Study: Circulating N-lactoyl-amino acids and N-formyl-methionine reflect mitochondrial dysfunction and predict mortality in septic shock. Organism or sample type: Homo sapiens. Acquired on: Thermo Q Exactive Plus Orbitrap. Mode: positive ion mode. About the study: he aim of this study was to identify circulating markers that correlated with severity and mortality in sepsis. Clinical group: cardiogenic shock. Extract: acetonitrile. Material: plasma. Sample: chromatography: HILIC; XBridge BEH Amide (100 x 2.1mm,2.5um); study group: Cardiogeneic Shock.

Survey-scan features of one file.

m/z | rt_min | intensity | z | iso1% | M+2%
239.106 | 5.15 | 2.7e5 | - | - | -
224.113 | 5.15 | 2.6e5 | - | - | -
169.080 | 5.15 | 2.6e5 | - | - | -
109.029 | 5.15 | 2.5e5 | - | - | -
197.053 | 5.15 | 2.2e5 | - | - | -
111.055 | 5.15 | 2.2e5 | - | - | -
146.081 | 5.15 | 2.2e5 | - | - | -
339.038 | 5.15 | 1.9e5 | - | - | -
95.049 | 5.15 | 1.9e5 | - | - | -
209.059 | 5.15 | 1.7e5 | - | - | -
123.055 | 5.15 | 1.5e5 | - | - | -
180.539 | 5.15 | 1.3e5 | - | - | -
218.092 | 5.15 | 1.2e5 | - | - | -
160.060 | 5.15 | 1.2e5 | - | - | -
209.092 | 5.15 | 1.1e5 | - | - | -
217.118 | 5.15 | 1.0e5 | - | - | -
128.107 | 5.15 | 1.0e5 | - | - | -
169.060 | 5.15 | 9.8e4 | - | - | -
208.972 | 5.15 | 9.4e4 | - | - | -
398.125 | 5.15 | 9.4e4 | - | - | -
402.146 | 5.15 | 8.7e4 | - | - | -
96.044 | 5.15 | 8.2e4 | - | - | -
87.046 | 5.15 | 7.9e4 | - | - | -
230.133 | 5.15 | 7.7e4 | - | - | -
261.011 | 5.15 | 7.0e4 | - | - | -
213.123 | 5.15 | 7.0e4 | - | - | -
149.043 | 5.15 | 6.6e4 | - | - | -
133.097 | 5.15 | 5.8e4 | - | - | -
291.119 | 5.15 | 5.4e4 | - | - | -
150.058 | 5.17 | 1.1e6 | - | - | -
145.050 | 5.17 | 1.1e6 | 1 | 8 | 25
89.042 | 5.17 | 9.8e5 | - | - | -
162.076 | 5.17 | 8.9e5 | - | - | -
151.070 | 5.17 | 7.4e5 | - | - | -
317.056 | 5.17 | 5.8e5 | 1 | 14 | -
97.028 | 5.17 | 5.7e5 | - | - | -
168.096 | 5.17 | 4.7e5 | - | - | -
102.045 | 5.17 | 4.4e5 | - | - | -
130.050 | 5.17 | 4.1e5 | - | - | -
371.125 | 5.17 | 3.8e5 | - | - | -
119.049 | 5.17 | 3.7e5 | - | - | -
174.957 | 5.17 | 3.2e5 | - | - | -
365.105 | 5.17 | 3.1e5 | - | - | -
188.071 | 5.17 | 2.9e5 | - | - | -
112.018 | 5.17 | 2.5e5 | - | - | -
116.090 | 5.17 | 2.4e5 | - | - | -
133.032 | 5.17 | 2.3e5 | - | - | -
246.145 | 5.17 | 2.2e5 | - | - | -
160.025 | 5.17 | 2.2e5 | - | - | -
133.059 | 5.17 | 2.2e5 | - | - | -
175.071 | 5.17 | 1.8e5 | - | - | -
185.103 | 5.17 | 1.7e5 | - | - | -
334.093 | 5.17 | 1.5e5 | - | - | -
176.953 | 5.17 | 1.2e5 | - | - | -
409.112 | 5.17 | 1.2e5 | - | - | -
141.983 | 5.17 | 1.2e5 | - | - | -
201.160 | 5.17 | 1.2e5 | - | - | -
99.044 | 5.17 | 1.1e5 | - | - | -
519.101 | 5.17 | 1.1e5 | - | - | -
360.150 | 5.17 | 1.0e5 | - | - | -
408.180 | 5.17 | 1.0e5 | - | - | -
340.113 | 5.17 | 9.8e4 | - | - | -
386.146 | 5.17 | 9.7e4 | - | - | -
217.979 | 5.17 | 9.2e4 | - | - | -
178.071 | 5.17 | 9.2e4 | - | - | -
115.087 | 5.17 | 7.4e4 | - | - | -
81.034 | 5.17 | 7.4e4 | - | - | -
113.071 | 5.17 | 7.2e4 | - | - | -
146.060 | 5.17 | 6.8e4 | - | - | -
297.011 | 5.17 | 6.8e4 | - | - | -
192.087 | 5.17 | 6.1e4 | - | - | -
111.020 | 5.19 | 3.8e5 | - | - | -
104.067 | 5.19 | 2.7e5 | - | - | -
281.164 | 5.19 | 1.8e5 | - | - | -
163.035 | 5.19 | 1.3e5 | - | - | -
146.980 | 5.19 | 1.2e5 | - | - | -
269.074 | 5.19 | 1.0e5 | - | - | -
337.142 | 5.19 | 1.0e5 | - | - | -
172.956 | 5.19 | 7.1e4 | - | - | -
178.949 | 5.19 | 5.7e4 | - | - | -
258.119 | 5.19 | 4.5e4 | - | - | -
277.089 | 5.21 | 9.6e5 | 1 | 9 | -
80.050 | 5.21 | 7.1e5 | - | - | -
347.095 | 5.21 | 3.3e5 | - | - | -
104.074 | 5.21 | 3.0e5 | - | - | -
104.074 | 5.21 | 2.8e5 | - | - | -
74.060 | 5.21 | 1.8e5 | - | - | -
421.151 | 5.21 | 1.8e5 | - | - | -
188.092 | 5.21 | 1.2e5 | - | - | -
525.121 | 5.21 | 8.6e4 | - | - | -
104.035 | 5.21 | 8.4e4 | - | - | -
88.039 | 5.21 | 7.7e4 | - | - | -
112.076 | 5.21 | 6.7e4 | - | - | -
206.101 | 5.21 | 6.4e4 | - | - | -
180.069 | 5.21 | 5.5e4 | - | - | -
208.065 | 5.21 | 5.5e4 | - | - | -
314.147 | 5.21 | 5.4e4 | - | - | -
109.060 | 5.21 | 5.0e4 | - | - | -
93.022 | 5.21 | 3.5e4 | - | - | -
80.948 | 5.23 | 4.6e5 | - | - | -
164.092 | 5.23 | 2.8e5 | - | - | -
285.116 | 5.23 | 2.6e5 | - | - | -
138.053 | 5.23 | 2.5e5 | - | - | -
82.945 | 5.23 | 1.9e5 | - | - | -
283.140 | 5.23 | 1.8e5 | - | - | -
302.093 | 5.23 | 1.1e5 | - | - | -
415.132 | 5.23 | 1.0e5 | - | - | -
172.097 | 5.23 | 6.2e4 | - | - | -
350.154 | 5.25 | 1.2e6 | 1 | 11 | -
132.077 | 5.25 | 1.2e6 | - | - | -
372.136 | 5.25 | 1.1e6 | - | - | -
291.106 | 5.25 | 5.8e5 | - | - | -
268.052 | 5.25 | 5.8e5 | - | - | -
343.063 | 5.25 | 4.9e5 | - | - | -
636.343 | 5.25 | 4.5e5 | - | - | -
146.092 | 5.25 | 4.3e5 | - | - | -
359.124 | 5.25 | 3.9e5 | - | - | -
190.107 | 5.25 | 3.8e5 | - | - | -
202.069 | 5.25 | 3.5e5 | - | - | -
430.161 | 5.25 | 1.9e5 | - | - | -
208.118 | 5.25 | 1.7e5 | - | - | -
187.144 | 5.25 | 1.5e5 | - | - | -
224.095 | 5.25 | 1.4e5 | - | - | -
242.113 | 5.25 | 1.2e5 | - | - | -
208.089 | 5.25 | 1.2e5 | - | - | -
288.087 | 5.25 | 9.5e4 | - | - | -
321.081 | 5.25 | 8.6e4 | - | - | -
82.065 | 5.25 | 7.4e4 | - | - | -
97.040 | 5.25 | 7.1e4 | - | - | -
112.050 | 5.25 | 6.6e4 | - | - | -
154.060 | 5.25 | 6.2e4 | - | - | -
155.081 | 5.25 | 5.2e4 | - | - | -
312.050 | 5.25 | 4.8e4 | - | - | -
120.066 | 5.27 | 8.0e5 | - | - | -
147.113 | 5.27 | 4.9e5 | - | - | -
205.118 | 5.27 | 4.8e5 | - | - | -
413.141 | 5.27 | 3.6e5 | - | - | -
85.040 | 5.27 | 2.4e5 | - | - | -
110.071 | 5.27 | 2.2e5 | - | - | -
81.045 | 5.27 | 2.1e5 | - | - | -
191.103 | 5.27 | 2.0e5 | - | - | -
313.046 | 5.27 | 1.6e5 | - | - | -
110.060 | 5.27 | 9.4e4 | - | - | -
258.109 | 5.27 | 8.2e4 | - | - | -
189.123 | 5.27 | 7.8e4 | - | - | -
306.030 | 5.27 | 7.2e4 | - | - | -
265.104 | 5.27 | 6.8e4 | - | - | -
161.038 | 5.27 | 6.4e4 | - | - | -
246.091 | 5.29 | 1.0e6 | - | - | -
592.317 | 5.29 | 1.0e6 | 1 | 25 | -
191.018 | 5.29 | 7.2e5 | - | - | -
334.140 | 5.29 | 6.3e5 | - | - | -
156.077 | 5.29 | 4.9e5 | - | - | -
147.076 | 5.29 | 4.7e5 | - | - | -
125.071 | 5.29 | 1.9e5 | - | - | -
318.095 | 5.29 | 1.6e5 | - | - | -
245.160 | 5.29 | 1.5e5 | - | - | -
227.139 | 5.29 | 1.3e5 | - | - | -
249.085 | 5.29 | 1.3e5 | - | - | -
74.024 | 5.29 | 8.7e4 | - | - | -
254.100 | 5.29 | 8.7e4 | - | - | -
169.061 | 5.29 | 8.5e4 | - | - | -
227.102 | 5.29 | 8.1e4 | - | - | -
192.102 | 5.29 | 7.2e4 | - | - | -
226.155 | 5.29 | 6.6e4 | - | - | -
206.028 | 5.29 | 5.8e4 | - | - | -
277.070 | 5.29 | 4.1e4 | - | - | -
142.123 | 5.29 | 3.8e4 | - | - | -
233.063 | 5.31 | 1.1e6 | - | - | -
114.092 | 5.31 | 9.5e5 | 1 | 8 | -
212.999 | 5.31 | 6.7e5 | - | - | -
215.139 | 5.31 | 4.8e5 | 1 | 11 | -
307.026 | 5.31 | 2.8e5 | - | - | -
267.109 | 5.31 | 2.5e5 | - | - | -
75.055 | 5.31 | 2.5e5 | - | - | -
346.222 | 5.31 | 2.5e5 | - | - | -
228.098 | 5.31 | 2.4e5 | - | - | -
74.096 | 5.31 | 2.3e5 | - | - | -
267.120 | 5.31 | 2.2e5 | - | - | -
102.055 | 5.31 | 2.2e5 | - | - | -
230.186 | 5.31 | 1.5e5 | - | - | -
175.119 | 5.31 | 1.3e5 | - | - | -
349.073 | 5.31 | 1.1e5 | - | - | -
194.102 | 5.31 | 9.9e4 | - | - | -
374.057 | 5.31 | 9.7e4 | - | - | -
289.071 | 5.31 | 8.6e4 | - | - | -
170.092 | 5.31 | 8.5e4 | - | - | -
243.134 | 5.31 | 7.0e4 | - | - | -
203.139 | 5.31 | 6.7e4 | - | - | -
136.062 | 5.31 | 5.8e4 | - | - | -
100.039 | 5.31 | 5.8e4 | - | - | -
124.039 | 5.31 | 5.5e4 | - | - | -
128.082 | 5.31 | 4.8e4 | - | - | -
355.093 | 5.31 | 4.8e4 | - | - | -
230.140 | 5.31 | 4.8e4 | - | - | -
126.066 | 5.31 | 4.4e4 | - | - | -
130.159 | 5.31 | 4.1e4 | - | - | -
158.081 | 5.31 | 3.9e4 | - | - | -
117.066 | 5.33 | 1.1e6 | 1 | 7 | -
119.073 | 5.33 | 1.1e6 | - | - | -
194.118 | 5.33 | 5.2e5 | - | - | -
93.065 | 5.33 | 3.6e5 | - | - | -
344.207 | 5.33 | 1.5e5 | - | - | -
279.048 | 5.33 | 1.3e5 | - | - | -
76.076 | 5.33 | 7.0e4 | - | - | -
104.992 | 5.33 | 6.8e4 | - | - | -
175.144 | 5.33 | 5.8e4 | - | - | -
88.022 | 5.33 | 4.1e4 | - | - | -
163.133 | 5.33 | 3.8e4 | - | - | -
293.063 | 5.35 | 1.1e6 | - | - | -
160.097 | 5.35 | 5.5e5 | - | - | -
244.948 | 5.35 | 2.9e5 | - | - | -
224.043 | 5.35 | 1.8e5 | - | - | -
227.045 | 5.35 | 1.7e5 | - | - | -
218.043 | 5.35 | 1.6e5 | - | - | -
446.136 | 5.35 | 1.0e5 | - | - | -
504.265 | 5.37 | 8.6e5 | - | - | -
245.107 | 5.37 | 7.2e5 | - | - | -
78.956 | 5.37 | 2.4e5 | - | - | -
375.098 | 5.37 | 1.9e5 | - | - | -
282.903 | 5.37 | 1.5e5 | - | - | -
402.098 | 5.37 | 6.5e4 | - | - | -
601.106 | 5.39 | 8.4e5 | - | - | -
283.063 | 5.39 | 6.2e5 | - | - | -
376.788 | 5.39 | 4.2e5 | - | - | -
198.053 | 5.39 | 3.3e5 | - | - | -
204.042 | 5.39 | 2.7e5 | - | - | -
199.084 | 5.39 | 2.4e5 | - | - | -
378.786 | 5.39 | 1.3e5 | - | - | -
370.754 | 5.39 | 1.3e5 | - | - | -
338.832 | 5.39 | 1.2e5 | - | - | -
314.845 | 5.39 | 8.8e4 | - | - | -
256.982 | 5.41 | 9.3e5 | - | - | -
263.003 | 5.41 | 6.0e5 | - | - | -
179.982 | 5.41 | 3.9e5 | - | - | -
120.966 | 5.41 | 3.7e5 | - | - | -
169.961 | 5.41 | 3.2e5 | - | - | -
191.982 | 5.41 | 3.0e5 | - | - | -
138.947 | 5.41 | 2.6e5 | - | - | -
267.111 | 5.41 | 2.4e5 | - | - | -
242.079 | 5.41 | 1.5e5 | - | - | -
258.981 | 5.41 | 1.4e5 | - | - | -
148.940 | 5.41 | 1.3e5 | - | - | -
151.950 | 5.41 | 1.3e5 | - | - | -
158.040 | 5.41 | 1.1e5 | - | - | -
196.961 | 5.41 | 1.1e5 | - | - | -
212.956 | 5.41 | 8.4e4 | - | - | -
355.012 | 5.41 | 8.1e4 | - | - | -
557.080 | 5.43 | 9.0e5 | - | - | -
176.867 | 5.43 | 5.9e5 | - | - | -
332.817 | 5.43 | 5.5e5 | - | - | -
668.736 | 5.43 | 4.6e5 | 1 | 34 | 81
166.951 | 5.43 | 4.1e5 | - | - | -
136.886 | 5.43 | 3.9e5 | - | - | -
570.762 | 5.43 | 3.9e5 | - | - | -
136.931 | 5.43 | 3.7e5 | - | - | -
655.056 | 5.43 | 2.8e5 | - | - | -
474.765 | 5.43 | 2.5e5 | - | - | -
98.926 | 5.43 | 2.4e5 | - | - | -
460.239 | 5.43 | 2.3e5 | - | - | -
632.759 | 5.43 | 2.3e5 | - | - | -
481.168 | 5.43 | 1.9e5 | - | - | -
670.716 | 5.43 | 1.8e5 | - | - | -
572.741 | 5.43 | 1.6e5 | - | - | -
610.715 | 5.43 | 1.6e5 | - | - | -
476.763 | 5.43 | 1.5e5 | - | - | -
626.747 | 5.43 | 1.4e5 | - | - | -
234.795 | 5.43 | 1.3e5 | - | - | -
757.678 | 5.43 | 1.2e5 | - | - | -
180.878 | 5.43 | 1.1e5 | - | - | -
176.796 | 5.43 | 1.1e5 | - | - | -
490.833 | 5.43 | 1.0e5 | - | - | -
374.809 | 5.45 | 1.2e6 | - | - | -
318.879 | 5.45 | 1.0e6 | - | - | -
122.925 | 5.45 | 9.8e5 | - | - | -
414.897 | 5.45 | 9.6e5 | - | - | -
472.785 | 5.45 | 9.4e5 | - | - | -
630.782 | 5.45 | 6.7e5 | - | - | -
532.806 | 5.45 | 5.2e5 | - | - | -
512.874 | 5.45 | 5.2e5 | - | - | -
474.783 | 5.45 | 5.0e5 | - | - | -
428.795 | 5.45 | 4.8e5 | - | - | -
294.880 | 5.45 | 4.8e5 | - | - | -
736.714 | 5.45 | 4.6e5 | - | - | -
632.782 | 5.45 | 4.4e5 | - | - | -
804.672 | 5.45 | 4.4e5 | - | - | -
717.745 | 5.45 | 4.1e5 | - | - | -
766.712 | 5.45 | 3.9e5 | - | - | -
608.718 | 5.45 | 3.6e5 | - | - | -
618.771 | 5.45 | 3.3e5 | - | - | -
786.699 | 5.45 | 3.2e5 | - | - | -
182.058 | 5.45 | 3.0e5 | - | - | -
320.877 | 5.45 | 2.9e5 | - | - | -
416.895 | 5.45 | 2.8e5 | - | - | -
686.727 | 5.45 | 2.7e5 | - | - | -
638.738 | 5.45 | 2.7e5 | - | - | -
835.687 | 5.45 | 2.6e5 | - | - | -
572.760 | 5.45 | 2.5e5 | - | - | -
904.642 | 5.45 | 2.5e5 | - | - | -
617.771 | 5.45 | 2.5e5 | - | - | -
138.932 | 5.45 | 2.4e5 | - | - | -
114.893 | 5.45 | 2.2e5 | - | - | -
308.849 | 5.45 | 1.9e5 | - | - | -
632.802 | 5.45 | 1.8e5 | - | - | -
526.772 | 5.45 | 1.7e5 | - | - | -
738.704 | 5.45 | 1.6e5 | - | - | -
414.762 | 5.45 | 1.6e5 | - | - | -
612.849 | 5.45 | 1.5e5 | - | - | -
833.694 | 5.45 | 1.5e5 | - | - | -
640.730 | 5.45 | 1.4e5 | - | - | -
650.786 | 5.45 | 1.4e5 | - | - | -
534.786 | 5.45 | 1.3e5 | - | - | -
572.780 | 5.45 | 1.3e5 | - | - | -
74.083 | 5.45 | 1.1e5 | - | - | -
516.831 | 5.45 | 1.1e5 | - | - | -
193.998 | 5.45 | 1.0e5 | - | - | -
672.716 | 5.45 | 9.6e4 | - | - | -
647.788 | 5.45 | 7.9e4 | - | - | -
94.961 | 5.45 | 7.8e4 | - | - | -
436.809 | 5.45 | 7.0e4 | - | - | -
630.823 | 5.47 | 1.2e6 | 1 | 10 | 8
862.715 | 5.47 | 1.2e6 | 1 | 32 | 70
822.779 | 5.47 | 1.2e6 | 1 | 14 | 73
513.054 | 5.47 | 8.5e5 | - | - | -
960.691 | 5.47 | 8.3e5 | - | - | -
584.815 | 5.47 | 7.6e5 | - | - | -
194.905 | 5.47 | 6.8e5 | - | - | -
276.850 | 5.47 | 6.8e5 | - | - | -
388.861 | 5.47 | 6.6e5 | - | - | -
962.691 | 5.47 | 6.6e5 | - | - | -
920.756 | 5.47 | 4.9e5 | - | - | -
220.902 | 5.47 | 4.9e5 | - | - | -
611.031 | 5.47 | 4.8e5 | - | - | -
586.812 | 5.47 | 4.6e5 | - | - | -
376.825 | 5.47 | 4.4e5 | - | - | -
716.747 | 5.47 | 4.4e5 | - | - | -
728.802 | 5.47 | 4.0e5 | - | - | -
922.754 | 5.47 | 3.9e5 | - | - | -
706.695 | 5.47 | 3.9e5 | 1 | 38 | -
610.851 | 5.47 | 3.9e5 | - | - | -
376.807 | 5.47 | 3.9e5 | - | - | -
687.726 | 5.47 | 3.8e5 | - | - | -
715.748 | 5.47 | 3.8e5 | - | - | -
814.724 | 5.47 | 3.8e5 | - | - | -
432.851 | 5.47 | 3.7e5 | - | - | -
474.803 | 5.47 | 3.2e5 | - | - | -
785.704 | 5.47 | 3.2e5 | - | - | -
834.690 | 5.47 | 3.0e5 | - | - | -
637.740 | 5.47 | 2.8e5 | - | - | -
902.649 | 5.47 | 2.7e5 | - | - | -
670.758 | 5.47 | 2.7e5 | - | - | -
696.781 | 5.47 | 2.6e5 | - | - | -
416.855 | 5.47 | 2.5e5 | - | - | -
514.833 | 5.47 | 2.4e5 | - | - | -
356.855 | 5.47 | 2.4e5 | - | - | -
515.052 | 5.47 | 2.3e5 | - | - | -
624.750 | 5.47 | 2.2e5 | - | - | -
236.903 | 5.47 | 2.2e5 | - | - | -
534.805 | 5.47 | 2.2e5 | - | - | -
214.084 | 5.47 | 2.2e5 | - | - | -
94.926 | 5.47 | 2.1e5 | - | - | -
964.675 | 5.47 | 2.1e5 | - | - | -
668.258 | 5.47 | 1.9e5 | - | - | -
390.859 | 5.47 | 1.9e5 | - | - | -
136.070 | 5.47 | 1.8e5 | - | - | -
83.222 | 5.47 | 1.8e5 | - | - | -
813.725 | 5.47 | 1.7e5 | - | - | -
137.818 | 5.47 | 1.7e5 | - | - | -
514.873 | 5.47 | 1.6e5 | - | - | -
333.098 | 5.47 | 1.5e5 | - | - | -
808.648 | 5.47 | 1.4e5 | - | - | -
612.809 | 5.47 | 1.2e5 | - | - | -
278.848 | 5.47 | 9.9e4 | - | - | -
534.823 | 5.47 | 9.3e4 | - | - | -
180.871 | 5.49 | 1.2e6 | - | - | -
112.896 | 5.49 | 6.9e5 | - | - | -
77.927 | 5.49 | 6.4e5 | - | - | -
124.923 | 5.49 | 1.9e5 | - | - | -
434.849 | 5.49 | 1.8e5 | - | - | -
315.879 | 5.49 | 1.8e5 | - | - | -
434.830 | 5.49 | 1.7e5 | - | - | -
86.909 | 5.49 | 1.5e5 | - | - | -
338.851 | 5.49 | 1.2e5 | - | - | -
182.888 | 5.49 | 1.1e5 | - | - | -
207.977 | 5.51 | 1.2e6 | - | - | -
469.027 | 5.51 | 5.7e5 | - | - | -
567.004 | 5.51 | 5.1e5 | - | - | -
753.828 | 5.51 | 3.2e5 | - | - | -
265.035 | 5.51 | 2.9e5 | - | - | -
793.762 | 5.51 | 2.8e5 | - | - | -
894.751 | 5.51 | 2.4e5 | - | - | -
662.861 | 5.51 | 2.4e5 | - | - | -
854.817 | 5.51 | 2.2e5 | - | - | -
234.933 | 5.51 | 2.0e5 | - | - | -
305.955 | 5.51 | 1.9e5 | - | - | -
634.783 | 5.51 | 1.4e5 | - | - | -
633.787 | 5.51 | 1.2e5 | - | - | -
121.916 | 5.51 | 9.7e4 | - | - | -
491.934 | 5.53 | 1.2e6 | - | - | -
589.911 | 5.53 | 1.2e6 | - | - | -
